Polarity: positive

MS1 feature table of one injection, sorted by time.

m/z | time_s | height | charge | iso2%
575.679 | 248 | 3.3e4 | - | -
581.837 | 248 | 3.3e4 | - | -
686.601 | 248 | 3.0e4 | - | -
696.004 | 248 | 2.6e4 | - | -
578.335 | 248 | 2.3e4 | - | -
871.777 | 248 | 5.8e4 | - | -
583.357 | 248 | 5.8e4 | - | -
584.544 | 248 | 5.7e4 | - | -
588.519 | 248 | 4.6e4 | - | -
870.040 | 248 | 4.3e4 | 2 | -
701.430 | 248 | 4.2e4 | - | -
590.196 | 248 | 3.9e4 | - | -
696.634 | 248 | 3.8e4 | - | -
686.402 | 248 | 3.6e4 | - | -
702.612 | 248 | 3.6e4 | - | -
693.804 | 248 | 3.6e4 | - | -
588.339 | 248 | 3.5e4 | - | -
697.609 | 248 | 3.4e4 | 1 | -
702.810 | 248 | 3.4e4 | - | -
861.766 | 248 | 3.3e4 | - | -
577.540 | 248 | 3.3e4 | - | -
503.311 | 248 | 2.8e4 | - | -
695.406 | 248 | 2.8e4 | - | -
882.540 | 248 | 6.2e4 | 2 | -
583.195 | 248 | 6.0e4 | - | -
593.372 | 248 | 5.8e4 | - | -
592.362 | 248 | 5.8e4 | 3 | -
591.050 | 248 | 5.5e4 | - | -
598.347 | 248 | 4.4e4 | - | -
589.342 | 248 | 4.1e4 | 2 | -
881.800 | 248 | 4.0e4 | - | -
882.282 | 248 | 3.9e4 | 2 | -
177.112 | 248 | 3.8e4 | - | -
702.411 | 248 | 3.8e4 | - | -
881.043 | 248 | 3.6e4 | 2 | -
597.700 | 248 | 3.5e4 | - | -
706.214 | 248 | 3.4e4 | - | -
711.814 | 248 | 3.2e4 | - | -
709.245 | 248 | 3.1e4 | - | -
592.843 | 248 | 2.8e4 | - | -
560.343 | 248 | 2.8e4 | - | -
706.414 | 248 | 2.5e4 | - | -
708.443 | 249 | 6.0e4 | - | -
710.430 | 249 | 5.7e4 | - | -
893.541 | 249 | 5.7e4 | 2 | -
605.372 | 249 | 5.3e4 | - | -
592.193 | 249 | 4.9e4 | 2 | -
699.637 | 249 | 4.9e4 | - | -
243.149 | 249 | 3.7e4 | - | -
705.241 | 249 | 3.6e4 | - | -
597.847 | 249 | 3.5e4 | - | -
893.294 | 249 | 3.4e4 | 2 | -
599.349 | 249 | 3.3e4 | - | -
711.415 | 249 | 3.3e4 | - | -
605.849 | 249 | 3.2e4 | - | -
133.086 | 249 | 3.0e4 | - | -
309.190 | 249 | 2.5e4 | - | -
582.544 | 249 | 2.3e4 | - | -
713.616 | 249 | 2.3e4 | - | -
494.298 | 249 | 2.2e4 | - | -
726.657 | 249 | 6.1e4 | - | -
903.562 | 249 | 5.0e4 | - | -
717.251 | 249 | 4.7e4 | - | -
589.700 | 249 | 4.3e4 | - | -
604.349 | 249 | 4.1e4 | 2 | -
723.439 | 249 | 4.0e4 | - | -
600.052 | 249 | 3.7e4 | - | -
612.208 | 249 | 3.6e4 | - | -
606.851 | 249 | 3.5e4 | 2 | -
892.047 | 249 | 3.4e4 | 2 | -
720.420 | 249 | 3.4e4 | - | -
613.854 | 249 | 3.3e4 | 2 | -
719.043 | 249 | 3.2e4 | - | -
712.618 | 249 | 2.5e4 | - | -
722.624 | 249 | 2.3e4 | - | -
615.386 | 249 | 5.7e4 | 2 | -
610.855 | 249 | 5.5e4 | - | -
607.201 | 249 | 5.3e4 | - | -
904.549 | 249 | 5.0e4 | - | -
605.204 | 249 | 5.0e4 | - | -
613.062 | 249 | 4.8e4 | - | -
728.045 | 249 | 4.8e4 | - | -
915.808 | 249 | 4.3e4 | - | -
915.555 | 249 | 4.2e4 | - | -
604.197 | 249 | 4.0e4 | - | -
607.038 | 249 | 4.0e4 | - | -
610.355 | 249 | 3.8e4 | - | -
620.361 | 249 | 3.6e4 | - | -
621.359 | 249 | 3.3e4 | - | -
612.564 | 249 | 3.3e4 | - | -
904.301 | 249 | 3.2e4 | 2 | -
729.429 | 249 | 3.1e4 | - | -
720.623 | 249 | 3.1e4 | - | -
726.854 | 249 | 2.7e4 | - | -
199.125 | 249 | 2.6e4 | - | -
619.861 | 249 | 2.5e4 | - | -
736.452 | 250 | 6.2e4 | 1 | -
618.205 | 250 | 5.9e4 | - | -
744.659 | 250 | 5.9e4 | - | -
914.316 | 250 | 5.6e4 | 2 | -
735.465 | 250 | 5.5e4 | - | -
621.048 | 250 | 5.4e4 | - | -
925.573 | 250 | 5.1e4 | 1 | -
744.272 | 250 | 4.8e4 | - | -
743.667 | 250 | 4.6e4 | - | -
926.818 | 250 | 4.2e4 | - | -
626.719 | 250 | 4.2e4 | 2 | -
265.166 | 250 | 4.1e4 | - | -
620.568 | 250 | 3.9e4 | - | -
726.058 | 250 | 3.8e4 | - | -
531.611 | 250 | 3.7e4 | - | -
617.855 | 250 | 3.7e4 | 2 | -
729.229 | 250 | 3.5e4 | - | -
738.031 | 250 | 3.1e4 | - | -
538.462 | 250 | 2.9e4 | - | -
538.335 | 250 | 2.8e4 | - | -
730.429 | 250 | 2.6e4 | - | -
744.463 | 250 | 2.2e4 | - | -
811.484 | 250 | 1.9e4 | - | -
547.334 | 250 | 6.1e4 | - | -
627.571 | 250 | 6.0e4 | - | -
745.258 | 250 | 5.5e4 | - | -
544.332 | 250 | 5.0e4 | - | -
754.859 | 250 | 4.9e4 | - | -
627.387 | 250 | 4.7e4 | - | -
543.483 | 250 | 4.6e4 | - | -
754.063 | 250 | 4.5e4 | - | -
619.211 | 250 | 4.4e4 | 2 | -
936.330 | 250 | 4.2e4 | - | -
761.880 | 250 | 4.1e4 | - | -
627.867 | 250 | 4.0e4 | - | -
537.194 | 250 | 3.4e4 | - | -
633.871 | 250 | 3.3e4 | - | -
752.467 | 250 | 3.1e4 | - | -
534.767 | 250 | 3.1e4 | - | -
925.821 | 250 | 3.1e4 | - | -
938.073 | 250 | 2.8e4 | - | -
537.336 | 250 | 2.7e4 | - | -
637.906 | 250 | 6.2e4 | - | -
550.480 | 250 | 6.2e4 | - | -
630.075 | 250 | 5.9e4 | - | -
549.777 | 250 | 5.8e4 | - | -
550.623 | 250 | 5.6e4 | - | -
754.655 | 250 | 4.7e4 | - | -
635.872 | 250 | 4.2e4 | 2 | -
626.367 | 250 | 4.1e4 | - | -
936.577 | 250 | 4.1e4 | - | -
762.269 | 250 | 4.1e4 | - | -
753.071 | 250 | 4.1e4 | - | -
543.769 | 250 | 3.9e4 | - | -
549.625 | 250 | 3.8e4 | - | -
550.337 | 250 | 3.7e4 | - | -
544.906 | 250 | 3.7e4 | - | -
754.446 | 250 | 3.6e4 | - | -
551.190 | 250 | 3.5e4 | - | -
553.625 | 250 | 3.5e4 | - | -
632.368 | 250 | 3.5e4 | 2 | -
538.325 | 250 | 3.3e4 | - | -
763.263 | 250 | 3.3e4 | - | -
544.467 | 250 | 3.2e4 | - | -
550.073 | 250 | 3.1e4 | - | -
635.217 | 250 | 2.9e4 | 3 | -
544.618 | 250 | 2.8e4 | - | -
746.840 | 250 | 2.7e4 | - | -
641.723 | 250 | 2.4e4 | - | -
644.908 | 251 | 6.1e4 | 3 | -
771.278 | 251 | 6.0e4 | - | -
642.233 | 251 | 5.5e4 | - | -
639.561 | 251 | 5.1e4 | - | -
549.922 | 251 | 4.7e4 | - | -
770.279 | 251 | 4.7e4 | - | -
763.656 | 251 | 4.3e4 | - | -
639.872 | 251 | 4.2e4 | - | -
771.083 | 251 | 4.1e4 | - | -
762.867 | 251 | 3.9e4 | - | -
770.682 | 251 | 3.9e4 | - | -
642.726 | 251 | 3.8e4 | 3 | -
553.775 | 251 | 3.8e4 | - | -
948.578 | 251 | 3.8e4 | - | -
650.380 | 251 | 3.7e4 | - | -
947.584 | 251 | 3.7e4 | - | -
958.341 | 251 | 3.6e4 | 2 | -
947.334 | 251 | 3.6e4 | - | -
948.823 | 251 | 3.4e4 | - | -
641.229 | 251 | 3.2e4 | - | -
554.470 | 251 | 3.0e4 | - | -
551.046 | 251 | 2.6e4 | - | -
959.333 | 251 | 2.2e4 | - | -
780.079 | 251 | 5.8e4 | - | -
652.906 | 251 | 5.8e4 | 3 | -
556.776 | 251 | 5.4e4 | - | -
562.496 | 251 | 5.4e4 | - | -
770.480 | 251 | 5.3e4 | - | -
556.062 | 251 | 5.3e4 | - | -
556.627 | 251 | 5.2e4 | - | -
642.078 | 251 | 5.1e4 | - | -
779.088 | 251 | 5.0e4 | - | -
650.233 | 251 | 5.0e4 | - | -
556.913 | 251 | 4.8e4 | - | -
779.288 | 251 | 4.5e4 | - | -
647.378 | 251 | 4.3e4 | - | -
555.917 | 251 | 4.2e4 | - | -
562.918 | 251 | 4.2e4 | - | -
656.905 | 251 | 4.1e4 | - | -
772.267 | 251 | 3.8e4 | - | -
560.058 | 251 | 3.8e4 | - | -
557.057 | 251 | 3.7e4 | - | -
653.585 | 251 | 3.7e4 | - | -
561.788 | 251 | 3.6e4 | - | -
779.482 | 251 | 3.5e4 | - | -
562.783 | 251 | 3.5e4 | - | -
958.588 | 251 | 3.4e4 | 1 | -
561.935 | 251 | 3.3e4 | - | -
970.841 | 251 | 3.2e4 | - | -
657.381 | 251 | 3.1e4 | - | -
654.882 | 251 | 2.8e4 | - | -
770.078 | 251 | 2.6e4 | - | -
557.322 | 251 | 2.6e4 | - | -
780.877 | 251 | 2.6e4 | - | -
560.773 | 251 | 2.5e4 | - | -
649.879 | 251 | 2.5e4 | - | -
564.475 | 251 | 2.4e4 | - | -
658.383 | 251 | 2.3e4 | - | -
658.735 | 251 | 2.3e4 | - | -
560.471 | 251 | 2.2e4 | - | -
566.626 | 251 | 2.2e4 | - | -
552.928 | 251 | 2.1e4 | - | -
563.206 | 251 | 5.7e4 | - | -
574.939 | 251 | 5.5e4 | - | -
563.063 | 251 | 5.5e4 | - | -
788.878 | 251 | 5.0e4 | 1 | -
569.638 | 251 | 5.0e4 | - | -
568.936 | 251 | 4.6e4 | - | -
563.346 | 251 | 4.5e4 | - | -
789.085 | 251 | 4.5e4 | - | -
563.771 | 251 | 4.1e4 | - | -
572.633 | 251 | 4.0e4 | - | -
654.729 | 251 | 4.0e4 | - | -
788.095 | 251 | 4.0e4 | - | -
568.498 | 251 | 3.9e4 | - | -
652.747 | 251 | 3.9e4 | - | -
563.625 | 251 | 3.8e4 | - | -
567.937 | 251 | 3.8e4 | - | -
780.476 | 251 | 3.8e4 | - | -
572.486 | 251 | 3.6e4 | - | -
568.088 | 251 | 3.5e4 | - | -
661.069 | 251 | 3.4e4 | 3 | -
563.915 | 251 | 3.3e4 | - | -
648.378 | 251 | 3.3e4 | - | -
789.283 | 251 | 3.2e4 | - | -
569.207 | 251 | 3.2e4 | - | -
562.211 | 251 | 3.2e4 | - | -
788.291 | 251 | 3.2e4 | - | -
664.246 | 251 | 3.1e4 | - | -
657.739 | 251 | 3.0e4 | - | -
796.702 | 251 | 3.0e4 | - | -
570.204 | 251 | 3.0e4 | - | -
649.586 | 251 | 3.0e4 | - | -
567.786 | 251 | 2.8e4 | - | -
657.571 | 251 | 2.8e4 | - | -
571.788 | 251 | 2.7e4 | - | -
980.357 | 251 | 2.7e4 | - | -
981.594 | 251 | 2.6e4 | - | -
661.885 | 251 | 2.5e4 | - | -
657.092 | 251 | 2.4e4 | - | -
578.335 | 251 | 2.1e4 | - | -
574.789 | 252 | 5.6e4 | - | -
569.349 | 252 | 5.4e4 | - | -
667.097 | 252 | 5.3e4 | - | -
668.094 | 252 | 4.8e4 | - | -
575.496 | 252 | 4.8e4 | - | -
575.927 | 252 | 4.2e4 | - | -
787.891 | 252 | 4.1e4 | - | -
675.909 | 252 | 4.0e4 | 3 | -
576.487 | 252 | 4.0e4 | - | -
797.698 | 252 | 3.9e4 | - | -
796.901 | 252 | 3.8e4 | - | -
572.789 | 252 | 3.7e4 | - | -
659.915 | 252 | 3.7e4 | 3 | -
797.888 | 252 | 3.6e4 | - | -
666.923 | 252 | 3.6e4 | 3 | -
576.351 | 252 | 3.4e4 | - | -
581.638 | 252 | 3.2e4 | - | -
582.488 | 252 | 3.2e4 | - | -
980.611 | 252 | 3.2e4 | - | -
571.938 | 252 | 2.8e4 | - | -
797.490 | 252 | 2.7e4 | - | -
580.515 | 252 | 2.6e4 | - | -
672.239 | 252 | 2.4e4 | - | -
806.898 | 252 | 2.4e4 | - | -
578.091 | 252 | 2.4e4 | - | -
578.486 | 252 | 2.3e4 | - | -
992.609 | 252 | 2.2e4 | - | -
671.741 | 252 | 2.1e4 | 3 | -
991.860 | 252 | 2.1e4 | - | -
671.600 | 252 | 2.1e4 | - | -
671.393 | 252 | 1.8e4 | - | -
682.422 | 252 | 5.3e4 | 3 | -
582.073 | 252 | 5.2e4 | - | -
581.224 | 252 | 5.2e4 | - | -
581.510 | 252 | 4.9e4 | - | -
581.794 | 252 | 4.5e4 | - | -
580.652 | 252 | 4.3e4 | - | -
578.790 | 252 | 4.3e4 | - | -
582.637 | 252 | 4.1e4 | 1 | -
582.212 | 252 | 3.9e4 | - | -
579.485 | 252 | 3.6e4 | - | -
580.799 | 252 | 3.6e4 | - | -
581.092 | 252 | 3.6e4 | - | -
578.941 | 252 | 3.0e4 | - | -
674.101 | 252 | 2.9e4 | 3 | -
578.635 | 252 | 2.8e4 | - | -
664.736 | 252 | 2.7e4 | - | -
805.495 | 252 | 2.7e4 | - | -
576.633 | 252 | 2.6e4 | - | -
683.582 | 252 | 2.5e4 | - | -
678.915 | 252 | 2.4e4 | - | -
676.898 | 252 | 2.3e4 | - | -
590.644 | 252 | 2.3e4 | - | -
585.340 | 252 | 2.1e4 | - | -
576.066 | 252 | 2.1e4 | - | -
584.795 | 252 | 2.0e4 | - | -
584.945 | 252 | 2.0e4 | - | -
589.341 | 252 | 1.7e4 | - | -
587.654 | 252 | 6.2e4 | - | -
581.362 | 252 | 6.1e4 | - | -
675.086 | 252 | 5.7e4 | 3 | -
594.507 | 252 | 4.9e4 | - | -
588.219 | 252 | 4.8e4 | - | -
683.255 | 252 | 4.6e4 | - | -
588.359 | 252 | 4.6e4 | - | -
682.255 | 252 | 4.6e4 | 3 | -
690.756 | 252 | 4.4e4 | - | -
674.601 | 252 | 4.3e4 | - | -
586.801 | 252 | 4.2e4 | - | -
588.498 | 252 | 4.1e4 | - | -
681.763 | 252 | 4.1e4 | 3 | -
681.602 | 252 | 3.9e4 | 2 | -
586.949 | 252 | 3.8e4 | - | -
674.919 | 252 | 3.5e4 | 2 | -
689.108 | 252 | 3.4e4 | - | -
590.802 | 252 | 3.3e4 | - | -
588.945 | 252 | 3.2e4 | - | -
585.216 | 252 | 3.2e4 | - | -
815.298 | 252 | 2.9e4 | - | -
587.949 | 252 | 2.8e4 | - | -
585.077 | 252 | 2.8e4 | - | -
824.307 | 252 | 2.6e4 | - | -
591.648 | 252 | 2.5e4 | - | -
806.496 | 252 | 2.4e4 | - | -
678.753 | 252 | 2.3e4 | - | -
598.347 | 252 | 2.1e4 | - | -
589.491 | 252 | 2.0e4 | - | -
583.336 | 252 | 1.9e4 | - | -
823.308 | 252 | 1.9e4 | - | -
690.928 | 252 | 1.9e4 | - | -
816.290 | 252 | 1.9e4 | - | -
814.710 | 252 | 1.8e4 | - | -
597.347 | 252 | 1.7e4 | - | -
592.341 | 252 | 1.6e4 | - | -
596.347 | 252 | 1.4e4 | - | -
593.951 | 253 | 6.0e4 | 1 | -
594.651 | 253 | 5.1e4 | - | -
600.943 | 253 | 4.9e4 | - | -
689.758 | 253 | 4.6e4 | 2 | -
600.230 | 253 | 4.4e4 | - | -
697.269 | 253 | 4.0e4 | 1 | -
593.661 | 253 | 3.7e4 | - | -
697.097 | 253 | 3.6e4 | 3 | -
600.373 | 253 | 3.5e4 | - | -
600.658 | 253 | 3.3e4 | - | -
593.102 | 253 | 3.3e4 | - | -
601.083 | 253 | 3.2e4 | - | -
587.097 | 253 | 3.1e4 | - | -
597.648 | 253 | 3.0e4 | 1 | -
690.107 | 253 | 2.9e4 | - | -
587.367 | 253 | 2.8e4 | - | -
601.501 | 253 | 2.8e4 | - | -
599.522 | 253 | 2.7e4 | - | -
599.379 | 253 | 2.5e4 | - | -
697.929 | 253 | 2.4e4 | 3 | -
815.500 | 253 | 2.4e4 | - | -
696.273 | 253 | 2.4e4 | 3 | -
696.438 | 253 | 2.4e4 | 2 | -
600.518 | 253 | 2.3e4 | - | -
595.494 | 253 | 2.2e4 | - | -
832.116 | 253 | 2.1e4 | - | -
592.952 | 253 | 2.1e4 | - | -
598.496 | 253 | 2.0e4 | - | -
601.349 | 253 | 1.9e4 | - | -
688.931 | 253 | 1.9e4 | 3 | -
833.106 | 253 | 1.8e4 | - | -
601.224 | 253 | 1.8e4 | - | -
692.404 | 253 | 1.7e4 | - | -
815.102 | 253 | 1.7e4 | - | -
597.939 | 253 | 1.7e4 | - | -
596.953 | 253 | 1.7e4 | - | -
832.317 | 253 | 1.5e4 | - | -
823.513 | 253 | 1.5e4 | - | -
610.501 | 253 | 1.4e4 | - | -
